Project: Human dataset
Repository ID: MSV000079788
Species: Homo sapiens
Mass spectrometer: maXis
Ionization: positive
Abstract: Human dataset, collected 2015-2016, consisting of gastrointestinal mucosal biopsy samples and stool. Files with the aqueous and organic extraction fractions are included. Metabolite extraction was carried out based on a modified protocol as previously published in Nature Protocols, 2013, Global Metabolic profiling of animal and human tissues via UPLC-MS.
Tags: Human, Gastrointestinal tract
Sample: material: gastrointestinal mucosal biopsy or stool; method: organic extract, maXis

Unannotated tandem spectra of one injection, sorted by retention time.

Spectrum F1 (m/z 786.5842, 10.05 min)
* ion at 124.9987, 4
* ion at 184.0727, 100
* ion at 185.0736, 16
* ion at 186.0742, 2
* ion at 786.5817, 16

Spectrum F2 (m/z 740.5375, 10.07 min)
* ion at 109.0997, 3
* ion at 123.1142, 3
* ion at 137.1325, 3
* ion at 151.1441, 3
* ion at 184.0707, 18
* ion at 263.2332, 7
* ion at 267.2640, 5
* ion at 306.2730, 6
* ion at 337.2669, 3
* ion at 341.2934, 5
* ion at 601.4994, 4
* ion at 603.5170, 100
* ion at 604.5243, 10
* ion at 681.4637, 3

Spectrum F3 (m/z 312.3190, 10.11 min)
* ion at 102.0913, 10
* ion at 105.0705, 11
* ion at 114.0866, 11
* ion at 123.1118, 10
* ion at 139.0835, 10
* ion at 149.1325, 9
* ion at 159.1105, 9
* ion at 179.0688, 11
* ion at 185.0820, 9
* ion at 234.0813, 10
* ion at 235.0586, 10
* ion at 261.8786, 13
* ion at 285.2787, 9
* ion at 312.3190, 100

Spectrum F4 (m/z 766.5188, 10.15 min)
* ion at 120.9651, 17
* ion at 146.9789, 30
* ion at 164.0062, 38
* ion at 184.0700, 100
* ion at 185.0738, 28
* ion at 186.0741, 22
* ion at 341.3009, 31
* ion at 603.5170, 19
* ion at 627.5145, 34
* ion at 628.5265, 18
* ion at 629.5320, 96
* ion at 630.5444, 14
* ion at 707.4822, 15
* ion at 766.5228, 25

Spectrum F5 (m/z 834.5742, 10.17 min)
* ion at 146.9800, 32
* ion at 184.0708, 100
* ion at 185.0708, 8
* ion at 204.0846, 5
* ion at 629.5349, 8
* ion at 650.5036, 5
* ion at 651.5153, 26
* ion at 652.5223, 12
* ion at 652.5909, 8
* ion at 653.5240, 7
* ion at 775.5032, 16
* ion at 776.5783, 7
* ion at 832.5533, 8
* ion at 834.5771, 26

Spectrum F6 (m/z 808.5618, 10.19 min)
* ion at 146.9798, 100
* ion at 164.9887, 3
* ion at 184.0700, 44
* ion at 465.2261, 6
* ion at 603.5173, 27
* ion at 604.5207, 12
* ion at 605.5250, 3
* ion at 625.5001, 61
* ion at 626.5032, 25
* ion at 627.5074, 6
* ion at 749.4888, 50
* ion at 750.4930, 22
* ion at 751.4926, 6
* ion at 808.5612, 80

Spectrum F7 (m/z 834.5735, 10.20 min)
* ion at 146.9794, 59
* ion at 184.0698, 100
* ion at 185.0733, 9
* ion at 629.5339, 11
* ion at 649.5007, 12
* ion at 651.5134, 44
* ion at 652.5182, 15
* ion at 652.5753, 13
* ion at 653.5334, 10
* ion at 773.4821, 12
* ion at 775.5023, 16
* ion at 776.5006, 14
* ion at 832.5493, 8
* ion at 834.5744, 39

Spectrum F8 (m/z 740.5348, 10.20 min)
* ion at 109.0990, 4
* ion at 137.1296, 3
* ion at 146.9783, 11
* ion at 184.0697, 24
* ion at 263.2316, 7
* ion at 279.2591, 4
* ion at 306.2723, 7
* ion at 337.2651, 5
* ion at 537.5042, 4
* ion at 538.5154, 4
* ion at 603.5170, 100
* ion at 681.4655, 7
* ion at 683.4753, 10
* ion at 740.5377, 5

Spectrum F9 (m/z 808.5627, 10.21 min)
* ion at 109.0993, 3
* ion at 146.9800, 100
* ion at 184.0704, 60
* ion at 263.2311, 3
* ion at 465.2262, 5
* ion at 603.5193, 26
* ion at 604.5228, 12
* ion at 625.5006, 64
* ion at 626.5035, 27
* ion at 627.5070, 6
* ion at 749.4884, 50
* ion at 750.4925, 23
* ion at 751.4935, 6
* ion at 808.5610, 71

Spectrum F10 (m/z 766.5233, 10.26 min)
* ion at 105.0676, 9
* ion at 146.9805, 20
* ion at 163.1465, 10
* ion at 164.0060, 22
* ion at 184.0710, 100
* ion at 185.0739, 10
* ion at 341.2987, 21
* ion at 389.2985, 9
* ion at 603.5219, 13
* ion at 625.5021, 12
* ion at 627.5215, 25
* ion at 628.5255, 9
* ion at 629.5344, 86
* ion at 723.4708, 9

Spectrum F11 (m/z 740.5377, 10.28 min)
* ion at 109.1011, 4
* ion at 123.1140, 4
* ion at 146.9802, 11
* ion at 175.1441, 5
* ion at 184.0704, 19
* ion at 263.2299, 8
* ion at 306.2816, 5
* ion at 337.2611, 6
* ion at 601.5043, 4
* ion at 603.5208, 100
* ion at 603.6069, 4
* ion at 604.5267, 7
* ion at 681.4639, 7
* ion at 683.4803, 7

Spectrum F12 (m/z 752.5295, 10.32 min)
* ion at 119.0836, 7
* ion at 121.0976, 9
* ion at 131.0809, 7
* ion at 171.1111, 6
* ion at 184.0676, 45
* ion at 185.0699, 7
* ion at 203.1743, 9
* ion at 294.3044, 15
* ion at 307.2896, 11
* ion at 361.2607, 100
* ion at 362.2637, 26
* ion at 392.2767, 31
* ion at 393.2811, 9
* ion at 611.5179, 13

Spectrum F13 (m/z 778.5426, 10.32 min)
* ion at 124.9966, 7
* ion at 146.9783, 10
* ion at 184.0669, 100
* ion at 185.0695, 9
* ion at 361.2608, 9
* ion at 387.2738, 47
* ion at 388.2790, 12
* ion at 389.2910, 11
* ion at 392.2770, 10
* ion at 597.4629, 11
* ion at 599.4749, 9
* ion at 601.4976, 7
* ion at 602.4977, 10
* ion at 637.5325, 7

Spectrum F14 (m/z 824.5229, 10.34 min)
* ion at 104.1015, 8
* ion at 107.0815, 9
* ion at 126.0503, 6
* ion at 138.0533, 7
* ion at 162.9503, 10
* ion at 184.0674, 100
* ion at 185.0705, 9
* ion at 204.0800, 18
* ion at 366.1249, 6
* ion at 604.5150, 7
* ion at 648.6016, 8
* ion at 684.5662, 8
* ion at 765.4485, 13
* ion at 824.5199, 9

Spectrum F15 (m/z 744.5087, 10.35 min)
* ion at 95.0805, 4
* ion at 123.1108, 5
* ion at 135.1104, 5
* ion at 184.0640, 54
* ion at 185.0685, 4
* ion at 263.2232, 7
* ion at 267.2526, 4
* ion at 306.2612, 8
* ion at 337.2533, 5
* ion at 341.2841, 6
* ion at 603.4982, 100
* ion at 604.5010, 45
* ion at 605.5028, 13
* ion at 606.5070, 4

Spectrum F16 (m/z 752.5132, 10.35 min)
* ion at 119.0804, 7
* ion at 133.0954, 7
* ion at 135.1109, 7
* ion at 184.0636, 59
* ion at 203.1682, 16
* ion at 269.2132, 11
* ion at 294.2992, 8
* ion at 307.2816, 10
* ion at 361.2521, 100
* ion at 362.2560, 24
* ion at 363.2585, 8
* ion at 392.2694, 20
* ion at 393.2715, 7
* ion at 611.5012, 9

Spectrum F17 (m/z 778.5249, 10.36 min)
* ion at 135.1089, 7
* ion at 146.9753, 20
* ion at 184.0638, 100
* ion at 185.0665, 14
* ion at 294.2984, 9
* ion at 307.2860, 7
* ion at 387.2654, 34
* ion at 388.2691, 16
* ion at 389.2800, 9
* ion at 392.2682, 10
* ion at 577.4846, 7
* ion at 599.4673, 10
* ion at 601.4844, 20
* ion at 723.4517, 7

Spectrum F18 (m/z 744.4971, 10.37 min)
* ion at 95.0793, 4
* ion at 109.0938, 4
* ion at 123.1071, 3
* ion at 135.1085, 3
* ion at 151.1377, 3
* ion at 184.0611, 62
* ion at 263.2172, 7
* ion at 267.2477, 4
* ion at 306.2549, 8
* ion at 337.2473, 5
* ion at 341.2801, 4
* ion at 603.4877, 100
* ion at 604.4906, 39
* ion at 605.4965, 12

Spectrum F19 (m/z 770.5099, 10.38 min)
* ion at 133.0948, 4
* ion at 163.1373, 5
* ion at 184.0602, 67
* ion at 267.2478, 5
* ion at 289.2302, 5
* ion at 332.2699, 6
* ion at 341.2813, 4
* ion at 363.2587, 6
* ion at 587.4503, 4
* ion at 627.4863, 15
* ion at 628.4919, 10
* ion at 629.5014, 100
* ion at 630.5032, 45
* ion at 631.5055, 10

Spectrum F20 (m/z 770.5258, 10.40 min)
* ion at 124.9940, 5
* ion at 146.9736, 7
* ion at 163.1404, 7
* ion at 184.0644, 100
* ion at 267.2529, 13
* ion at 332.2767, 8
* ion at 341.2869, 14
* ion at 342.2906, 7
* ion at 627.5013, 18
* ion at 628.4975, 13
* ion at 629.5135, 94
* ion at 630.5176, 39
* ion at 631.5208, 10
* ion at 633.5368, 5

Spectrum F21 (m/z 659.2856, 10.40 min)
* ion at 138.0468, 13
* ion at 168.0549, 7
* ion at 184.0608, 9
* ion at 204.0729, 9
* ion at 247.1863, 5
* ion at 264.2528, 8
* ion at 297.1821, 6
* ion at 325.2413, 4
* ion at 395.2588, 5
* ion at 403.9525, 5
* ion at 491.2820, 6
* ion at 568.8441, 5
* ion at 639.8830, 5
* ion at 659.2861, 100

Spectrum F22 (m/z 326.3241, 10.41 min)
* ion at 102.0865, 7
* ion at 109.1074, 7
* ion at 125.0897, 7
* ion at 145.1352, 8
* ion at 149.1302, 8
* ion at 158.1591, 8
* ion at 173.1443, 15
* ion at 185.8747, 8
* ion at 193.1862, 9
* ion at 195.8698, 11
* ion at 256.2505, 54
* ion at 257.1411, 9
* ion at 257.2535, 15
* ion at 326.3207, 100

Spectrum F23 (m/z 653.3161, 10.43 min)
* ion at 67.9808, 8
* ion at 215.1378, 8
* ion at 264.2601, 9
* ion at 281.1213, 11
* ion at 320.9763, 8
* ion at 364.0017, 7
* ion at 367.1986, 16
* ion at 375.1711, 8
* ion at 395.2927, 7
* ion at 451.2086, 8
* ion at 597.2555, 20
* ion at 598.2631, 9
* ion at 637.3298, 8
* ion at 653.3152, 100

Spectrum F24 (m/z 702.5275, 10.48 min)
* ion at 109.0993, 9
* ion at 135.1155, 11
* ion at 149.1297, 6
* ion at 184.0705, 30
* ion at 185.0734, 6
* ion at 266.2769, 10
* ion at 279.2628, 16
* ion at 308.2905, 8
* ion at 313.2667, 23
* ion at 339.2830, 100
* ion at 340.2866, 25
* ion at 364.2548, 14
* ion at 365.2533, 8
* ion at 561.5099, 12

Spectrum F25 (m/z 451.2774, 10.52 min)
* ion at 140.0695, 9
* ion at 184.0774, 9
* ion at 184.9793, 10
* ion at 185.0766, 9
* ion at 231.9336, 10
* ion at 233.1552, 9
* ion at 233.2250, 9
* ion at 313.2789, 10
* ion at 319.0238, 8
* ion at 329.1792, 9
* ion at 340.0654, 10
* ion at 357.0346, 10
* ion at 377.2493, 10
* ion at 451.2761, 100

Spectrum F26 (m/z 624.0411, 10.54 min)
* ion at 351.9602, 2
* ion at 393.9791, 3
* ion at 413.9819, 3
* ion at 415.9797, 3
* ion at 455.9972, 3
* ion at 475.9992, 7
* ion at 477.9970, 6
* ion at 540.0135, 13
* ion at 541.0110, 3
* ion at 558.0249, 7
* ion at 622.0378, 100
* ion at 624.0432, 4

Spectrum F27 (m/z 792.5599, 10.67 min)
* ion at 125.0008, 3
* ion at 184.0741, 100
* ion at 185.0769, 21
* ion at 186.0784, 11
* ion at 603.5339, 3
* ion at 604.5323, 6
* ion at 605.5421, 6
* ion at 606.5499, 5
* ion at 788.6004, 4
* ion at 789.6084, 4

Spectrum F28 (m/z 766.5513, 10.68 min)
* ion at 146.9825, 11
* ion at 164.0095, 10
* ion at 184.0737, 49
* ion at 185.0762, 10
* ion at 186.0777, 7
* ion at 332.2927, 7
* ion at 341.3025, 22
* ion at 389.3009, 12
* ion at 604.5399, 7
* ion at 627.5283, 27
* ion at 628.5316, 8
* ion at 629.5478, 100
* ion at 630.5490, 8
* ion at 766.5490, 9

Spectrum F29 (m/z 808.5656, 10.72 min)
* ion at 124.9988, 3
* ion at 146.9805, 57
* ion at 184.0709, 100
* ion at 465.2279, 3
* ion at 603.5212, 15
* ion at 604.5247, 6
* ion at 625.5031, 34
* ion at 626.5053, 13
* ion at 627.5100, 3
* ion at 749.4930, 28
* ion at 750.4943, 12
* ion at 751.4978, 3
* ion at 808.5655, 38

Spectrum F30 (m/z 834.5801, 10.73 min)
* ion at 124.9980, 5
* ion at 146.9802, 34
* ion at 184.0707, 100
* ion at 185.0727, 6
* ion at 204.0813, 8
* ion at 629.5336, 13
* ion at 630.5404, 4
* ion at 649.4995, 6
* ion at 651.5156, 31
* ion at 652.5191, 10
* ion at 653.5298, 5
* ion at 775.5084, 16
* ion at 776.5113, 9
* ion at 834.5803, 25

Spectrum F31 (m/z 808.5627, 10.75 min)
* ion at 124.9989, 2
* ion at 146.9799, 42
* ion at 184.0704, 100
* ion at 185.0733, 2
* ion at 465.2261, 3
* ion at 603.5200, 14
* ion at 604.5233, 6
* ion at 625.5009, 29
* ion at 626.5024, 14
* ion at 627.5068, 3
* ion at 749.4897, 25
* ion at 750.4933, 13
* ion at 751.4947, 2
* ion at 808.5611, 36

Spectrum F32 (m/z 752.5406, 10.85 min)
* ion at 109.0999, 9
* ion at 121.1006, 9
* ion at 133.0993, 10
* ion at 184.0704, 94
* ion at 185.0731, 15
* ion at 203.1754, 16
* ion at 269.2215, 8
* ion at 294.3105, 19
* ion at 307.2944, 16
* ion at 361.2661, 100
* ion at 362.2691, 33
* ion at 392.2839, 32
* ion at 393.2854, 12
* ion at 611.5262, 14

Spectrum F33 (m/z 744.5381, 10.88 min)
* ion at 184.0705, 100
* ion at 185.0725, 3
* ion at 263.2326, 3
* ion at 306.2711, 2
* ion at 341.2950, 2
* ion at 603.5191, 35
* ion at 604.5223, 15
* ion at 605.5269, 3
* ion at 683.4781, 3

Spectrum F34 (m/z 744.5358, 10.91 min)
* ion at 109.0999, 2
* ion at 121.0976, 2
* ion at 146.9801, 2
* ion at 184.0698, 100
* ion at 185.0734, 6
* ion at 267.2618, 2
* ion at 603.5172, 32
* ion at 604.5209, 15
* ion at 605.5267, 5
* ion at 683.4769, 3
* ion at 742.5502, 2

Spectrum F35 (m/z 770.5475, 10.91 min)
* ion at 95.0846, 4
* ion at 146.9785, 7
* ion at 163.1440, 5
* ion at 184.0699, 100
* ion at 332.2852, 4
* ion at 341.2965, 8
* ion at 389.2940, 4
* ion at 563.5233, 4
* ion at 627.5164, 13
* ion at 628.5228, 6
* ion at 629.5325, 54
* ion at 630.5343, 25
* ion at 631.5413, 7
* ion at 709.4875, 6

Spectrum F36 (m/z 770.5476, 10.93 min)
* ion at 123.1164, 3
* ion at 124.9972, 4
* ion at 146.9784, 12
* ion at 184.0696, 100
* ion at 267.2640, 4
* ion at 332.2865, 6
* ion at 341.2962, 5
* ion at 627.5175, 10
* ion at 628.5236, 5
* ion at 629.5322, 49
* ion at 630.5364, 22
* ion at 631.5390, 9
* ion at 709.4970, 5
* ion at 768.5681, 4

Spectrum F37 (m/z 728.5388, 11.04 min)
* ion at 184.0692, 45
* ion at 263.2272, 6
* ion at 294.3114, 7
* ion at 307.2910, 12
* ion at 337.2657, 100
* ion at 338.2700, 26
* ion at 339.2809, 42
* ion at 340.2838, 18
* ion at 390.2682, 8
* ion at 392.2827, 28
* ion at 393.2838, 6
* ion at 587.5220, 10
* ion at 588.5303, 7
* ion at 591.5150, 10

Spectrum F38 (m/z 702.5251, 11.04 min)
* ion at 121.1015, 4
* ion at 184.0700, 100
* ion at 247.2363, 4
* ion at 265.2439, 4
* ion at 266.2797, 5
* ion at 279.2615, 7
* ion at 313.2669, 11
* ion at 314.2689, 8
* ion at 339.2813, 50
* ion at 340.2855, 12
* ion at 341.2883, 4
* ion at 364.2516, 12
* ion at 390.2632, 5
* ion at 561.5052, 7

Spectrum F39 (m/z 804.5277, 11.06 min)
* ion at 124.9977, 5
* ion at 146.9798, 33
* ion at 184.0701, 100
* ion at 185.0742, 10
* ion at 233.2202, 2
* ion at 465.2231, 3
* ion at 469.2569, 3
* ion at 603.5176, 12
* ion at 619.5104, 6
* ion at 623.4868, 5
* ion at 625.4999, 32
* ion at 747.4717, 3
* ion at 749.4886, 32
* ion at 750.4937, 4

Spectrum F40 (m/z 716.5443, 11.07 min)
* ion at 124.9991, 3
* ion at 184.0695, 100
* ion at 252.2624, 12
* ion at 264.2624, 54
* ion at 265.2655, 12
* ion at 282.2705, 9
* ion at 506.4792, 6
* ion at 518.4781, 17
* ion at 519.4800, 4
* ion at 536.4875, 8
* ion at 537.4925, 3
* ion at 577.5032, 3
* ion at 698.5361, 4
* ion at 699.5389, 3

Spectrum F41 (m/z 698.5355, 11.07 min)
* ion at 121.0992, 9
* ion at 184.0689, 12
* ion at 184.1117, 7
* ion at 264.2603, 10
* ion at 265.2565, 8
* ion at 279.2599, 10
* ion at 308.2896, 10
* ion at 313.2651, 21
* ion at 337.2676, 8
* ion at 339.2794, 100
* ion at 340.2790, 8
* ion at 364.2513, 22
* ion at 390.2705, 9
* ion at 561.5071, 11

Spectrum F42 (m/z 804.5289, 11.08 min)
* ion at 95.0843, 2
* ion at 146.9791, 25
* ion at 184.0699, 100
* ion at 185.0729, 5
* ion at 465.2229, 2
* ion at 603.5129, 13
* ion at 604.5195, 2
* ion at 619.5069, 4
* ion at 620.5159, 3
* ion at 625.4979, 21
* ion at 626.5020, 2
* ion at 660.5771, 3
* ion at 749.4858, 17
* ion at 804.5311, 4

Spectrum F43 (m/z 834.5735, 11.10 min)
* ion at 146.9790, 45
* ion at 184.0691, 100
* ion at 186.0732, 7
* ion at 204.0818, 13
* ion at 491.2360, 6
* ion at 575.4861, 7
* ion at 629.5318, 12
* ion at 651.5128, 51
* ion at 652.5165, 21
* ion at 664.6039, 6
* ion at 682.6137, 7
* ion at 775.5020, 39
* ion at 776.5042, 20
* ion at 834.5737, 47

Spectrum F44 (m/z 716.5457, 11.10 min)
* ion at 184.0696, 84
* ion at 252.2623, 21
* ion at 253.2649, 5
* ion at 264.2625, 100
* ion at 265.2646, 21
* ion at 272.2516, 4
* ion at 282.2721, 12
* ion at 506.4767, 7
* ion at 518.4787, 22
* ion at 519.4791, 9
* ion at 520.4901, 8
* ion at 536.4893, 12
* ion at 537.4926, 4
* ion at 698.5374, 5

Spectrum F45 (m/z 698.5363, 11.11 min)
* ion at 149.1277, 9
* ion at 184.0711, 12
* ion at 264.2651, 30
* ion at 265.2583, 9
* ion at 266.2742, 10
* ion at 279.2615, 15
* ion at 282.2694, 14
* ion at 313.2632, 42
* ion at 339.2798, 100
* ion at 364.2465, 20
* ion at 390.2654, 11
* ion at 468.8933, 8
* ion at 536.4951, 10
* ion at 561.5017, 10

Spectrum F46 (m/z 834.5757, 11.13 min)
* ion at 146.9795, 69
* ion at 184.0698, 100
* ion at 185.0732, 9
* ion at 204.0818, 19
* ion at 575.4907, 8
* ion at 629.5317, 32
* ion at 651.5143, 53
* ion at 652.5181, 26
* ion at 653.5249, 10
* ion at 664.6051, 7
* ion at 682.6172, 10
* ion at 775.5043, 51
* ion at 776.5069, 26
* ion at 834.5740, 74

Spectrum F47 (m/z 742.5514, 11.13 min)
* ion at 95.0842, 2
* ion at 146.9791, 5
* ion at 184.0703, 100
* ion at 185.0740, 2
* ion at 263.2305, 3
* ion at 267.2614, 2
* ion at 306.2715, 2
* ion at 603.5184, 41
* ion at 604.5211, 16
* ion at 605.5253, 2
* ion at 683.4760, 4
* ion at 684.4829, 2
* ion at 739.5338, 2
* ion at 742.5505, 4

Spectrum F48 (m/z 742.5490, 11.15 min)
* ion at 124.9989, 3
* ion at 146.9785, 5
* ion at 184.0694, 100
* ion at 185.0728, 3
* ion at 263.2310, 4
* ion at 306.2716, 3
* ion at 341.2963, 3
* ion at 537.5084, 2
* ion at 603.5166, 36
* ion at 604.5193, 17
* ion at 605.5230, 4
* ion at 683.4789, 5
* ion at 684.4786, 3
* ion at 742.5450, 5

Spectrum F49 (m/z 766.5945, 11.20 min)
* ion at 120.9709, 14
* ion at 146.9877, 42
* ion at 164.0163, 24
* ion at 184.0804, 95
* ion at 185.0834, 17
* ion at 341.3176, 29
* ion at 389.3169, 33
* ion at 563.5668, 25
* ion at 627.5549, 22
* ion at 628.5594, 14
* ion at 629.5732, 100
* ion at 709.5378, 69
* ion at 710.5445, 23
* ion at 766.5836, 15

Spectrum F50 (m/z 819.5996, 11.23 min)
* ion at 104.1087, 2
* ion at 125.0023, 2
* ion at 184.0766, 100
* ion at 185.0791, 11
* ion at 186.0810, 4
* ion at 633.5885, 11
* ion at 634.5901, 6
* ion at 759.5407, 2
* ion at 816.7026, 2

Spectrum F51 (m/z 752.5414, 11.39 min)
* ion at 119.0840, 10
* ion at 121.0987, 8
* ion at 133.0998, 10
* ion at 184.0699, 100
* ion at 185.0747, 13
* ion at 186.0759, 10
* ion at 203.1748, 13
* ion at 294.3081, 10
* ion at 307.2920, 13
* ion at 361.2667, 76
* ion at 362.2701, 22
* ion at 389.2923, 8
* ion at 392.2845, 28
* ion at 613.5389, 10

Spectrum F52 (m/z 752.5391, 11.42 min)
* ion at 146.9807, 8
* ion at 175.1432, 9
* ion at 184.0699, 95
* ion at 185.0744, 14
* ion at 186.0723, 14
* ion at 203.1759, 15
* ion at 294.3076, 9
* ion at 307.2919, 14
* ion at 361.2658, 100
* ion at 362.2672, 25
* ion at 389.2950, 12
* ion at 392.2836, 16
* ion at 611.5253, 8
* ion at 613.5360, 12

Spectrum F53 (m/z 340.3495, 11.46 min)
* ion at 102.0916, 9
* ion at 107.0849, 5
* ion at 116.1112, 4
* ion at 158.1590, 4
* ion at 172.1597, 5
* ion at 173.1287, 4
* ion at 178.9969, 5
* ion at 214.2128, 4
* ion at 234.2363, 5
* ion at 283.1406, 4
* ion at 283.2443, 4
* ion at 284.2890, 7
* ion at 338.3321, 10
* ion at 340.3492, 100

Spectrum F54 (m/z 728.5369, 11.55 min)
* ion at 109.0988, 4
* ion at 121.0984, 6
* ion at 149.1287, 5
* ion at 184.0695, 13
* ion at 294.3060, 7
* ion at 306.2709, 5
* ion at 307.2905, 13
* ion at 308.2951, 4
* ion at 337.2643, 100
* ion at 338.2671, 22
* ion at 339.2777, 21
* ion at 392.2811, 20
* ion at 587.5208, 6
* ion at 589.5316, 5

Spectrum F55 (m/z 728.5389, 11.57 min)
* ion at 109.0991, 6
* ion at 121.0991, 6
* ion at 135.1151, 5
* ion at 184.0691, 16
* ion at 263.2296, 5
* ion at 294.3088, 9
* ion at 307.2918, 12
* ion at 337.2658, 100
* ion at 338.2679, 30
* ion at 339.2793, 20
* ion at 390.2653, 5
* ion at 392.2828, 17
* ion at 393.2830, 6
* ion at 587.5244, 7

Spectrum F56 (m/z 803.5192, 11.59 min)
* ion at 124.9980, 3
* ion at 146.9802, 10
* ion at 184.0700, 100
* ion at 185.0726, 11
* ion at 597.4694, 2
* ion at 603.5117, 3
* ion at 619.4513, 12
* ion at 620.4543, 5
* ion at 621.4692, 3
* ion at 621.5233, 2
* ion at 659.5793, 2
* ion at 660.5850, 2
* ion at 743.4395, 6
* ion at 800.5866, 3

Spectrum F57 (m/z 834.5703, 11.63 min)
* ion at 146.9785, 45
* ion at 168.0603, 6
* ion at 184.0693, 100
* ion at 204.0816, 13
* ion at 282.2723, 8
* ion at 629.5307, 8
* ion at 630.5321, 8
* ion at 651.5128, 40
* ion at 652.5142, 21
* ion at 653.5190, 7
* ion at 775.4976, 33
* ion at 776.4972, 11
* ion at 778.5783, 8
* ion at 834.5682, 45

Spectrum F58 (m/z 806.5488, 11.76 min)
* ion at 124.9980, 3
* ion at 146.9797, 17
* ion at 184.0706, 100
* ion at 185.0729, 7
* ion at 603.5179, 3
* ion at 621.4707, 5
* ion at 622.4722, 2
* ion at 625.5013, 10
* ion at 626.5064, 3
* ion at 745.4555, 3
* ion at 746.4628, 2
* ion at 749.4901, 6
* ion at 804.5303, 6
* ion at 806.5482, 6

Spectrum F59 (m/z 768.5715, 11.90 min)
* ion at 146.9825, 9
* ion at 184.0738, 100
* ion at 185.0766, 5
* ion at 337.2725, 4
* ion at 341.3043, 13
* ion at 563.5374, 5
* ion at 564.5380, 3
* ion at 627.5317, 17
* ion at 628.5309, 7
* ion at 629.5432, 16
* ion at 630.5475, 6
* ion at 709.5101, 13
* ion at 710.5045, 5
* ion at 768.5826, 9

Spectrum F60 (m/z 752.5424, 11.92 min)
* ion at 121.1013, 6
* ion at 184.0709, 100
* ion at 185.0740, 11
* ion at 186.0754, 8
* ion at 203.1757, 7
* ion at 294.3097, 6
* ion at 337.2688, 8
* ion at 361.2675, 40
* ion at 362.2680, 15
* ion at 363.2818, 17
* ion at 389.2941, 9
* ion at 390.2974, 6
* ion at 392.2847, 10
* ion at 613.5401, 7
